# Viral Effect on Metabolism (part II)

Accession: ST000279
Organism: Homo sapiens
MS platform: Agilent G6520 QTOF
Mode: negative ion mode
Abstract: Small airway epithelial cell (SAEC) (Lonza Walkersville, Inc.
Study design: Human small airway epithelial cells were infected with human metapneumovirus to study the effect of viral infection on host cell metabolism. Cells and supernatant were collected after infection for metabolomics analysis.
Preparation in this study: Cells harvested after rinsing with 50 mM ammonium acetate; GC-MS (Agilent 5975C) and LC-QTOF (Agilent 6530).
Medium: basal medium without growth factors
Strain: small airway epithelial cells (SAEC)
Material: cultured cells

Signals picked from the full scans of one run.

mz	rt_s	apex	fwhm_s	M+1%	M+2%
230.992	1919	3.1e3	11	-	-
119.136	1919	1.1e3	14	-	-
156.952	1919	1.1e3	31	-	-
390.246	1920	1.1e3	5	-	-
336.898	1921	1.1e3	43	-	-
191.020	1921	1.1e3	8	-	-
125.008	1922	1.1e3	153	-	-
459.307	1923	1.3e3	22	-	-
210.923	1923	1.2e3	37	-	-
194.983	1923	1.2e3	16	-	-
434.289	1924	1.1e3	6	-	-
132.012	1926	1.1e3	34	-	-
292.889	1927	1.3e3	25	-	-
132.997	1928	2.0e3	57	-	-
344.998	1928	1.7e3	10	-	-
286.047	1929	1.4e3	46	-	-
234.048	1931	1.8e3	119	-	-
248.052	1931	1.5e3	13	-	-
117.000	1931	1.2e3	52	-	-
475.302	1931	1.2e3	7	-	-
366.050	1932	1.3e3	11	-	-
449.281	1933	1.1e3	24	-	-
156.951	1934	1.2e3	15	-	-
230.993	1935	2.8e3	7	-	-
271.024	1935	2.2e3	44	-	-
263.101	1935	1.1e3	7	-	-
276.047	1937	1.3e3	9	-	-
383.120	1938	1.3e3	49	-	-
418.250	1938	1.2e3	21	-	-
292.891	1938	1.2e3	33	-	-
276.051	1939	1.4e3	66	-	-
325.183	1939	1.4e3	153	-	-
580.962	1941	1.2e3	238	-	-
307.012	1942	2.0e3	17	-	-
434.289	1942	1.1e3	11	-	-
183.007	1943	1.3e3	38	-	-
277.052	1943	1.1e3	33	-	-
195.039	1945	1.2e3	70	-	-
473.286	1946	1.1e3	63	-	-
261.058	1947	1.8e3	57	-	-
210.926	1947	1.3e3	14	-	-
194.984	1947	1.3e3	19	-	-
119.137	1947	1.2e3	8	-	-
191.020	1947	1.1e3	45	-	-
309.004	1947	1.1e3	10	-	-
287.101	1948	1.4e3	42	-	-
365.256	1948	1.1e3	11	-	-
196.996	1950	1.6e3	73	-	-
366.053	1950	1.3e3	42	-	-
311.166	1951	1.5e3	13	-	-
134.973	1952	1.1e3	112	-	-
345.089	1953	2.0e3	89	-	-
263.101	1953	1.4e3	32	-	-
341.027	1954	1.8e3	21	-	-
269.249	1954	1.1e3	13	-	-
156.949	1956	1.5e3	24	-	-
119.137	1956	1.2e3	20	-	-
461.291	1956	1.1e3	26	-	-
341.029	1958	1.7e3	101	-	-
176.984	1958	1.2e3	24	-	-
366.057	1960	1.5e3	6	-	-
194.987	1960	1.3e3	11	-	-
449.286	1960	1.1e3	20	-	-
211.065	1961	2.3e3	379	-	-
271.027	1962	2.4e3	12	-	-
344.995	1964	1.5e3	12	-	-
352.088	1964	1.1e3	7	-	-
237.092	1965	1.4e3	35	-	-
235.043	1968	1.1e3	13	-	-
132.997	1970	1.8e3	71	-	-
344.987	1971	1.4e3	6	-	-
318.150	1972	1.3e3	13	-	-
366.053	1974	1.5e3	99	-	-
347.015	1974	1.1e3	27	-	-
248.052	1977	2.0e3	78	-	-
271.023	1977	1.9e3	46	-	-
255.027	1978	2.6e3	90	-	-
275.219	1979	1.1e3	83	-	-
307.013	1981	2.1e3	26	-	-
365.256	1981	1.4e3	12	-	-
448.265	1981	1.3e3	10	-	-
194.987	1983	1.2e3	20	-	-
277.054	1983	1.1e3	14	-	-
461.285	1983	1.1e3	7	-	-
253.217	1985	2.9e3	227	25	-
984.998	1985	1.8e3	9	-	-
325.184	1985	1.3e3	28	-	-
117.000	1985	1.1e3	31	-	-
307.012	1986	1.9e3	57	-	-
269.246	1986	1.3e3	76	-	-
230.992	1987	3.1e3	12	-	-
286.046	1987	1.5e3	69	-	-
261.125	1988	1.2e3	97	-	-
265.028	1988	1.1e3	14	-	-
186.975	1989	1.2e3	34	-	-
237.090	1990	1.4e3	13	-	-
269.042	1990	1.3e3	6	-	-
388.133	1991	1.2e3	54	-	-
365.262	1992	1.1e3	5	-	-
112.985	1992	1.1e3	68	-	-
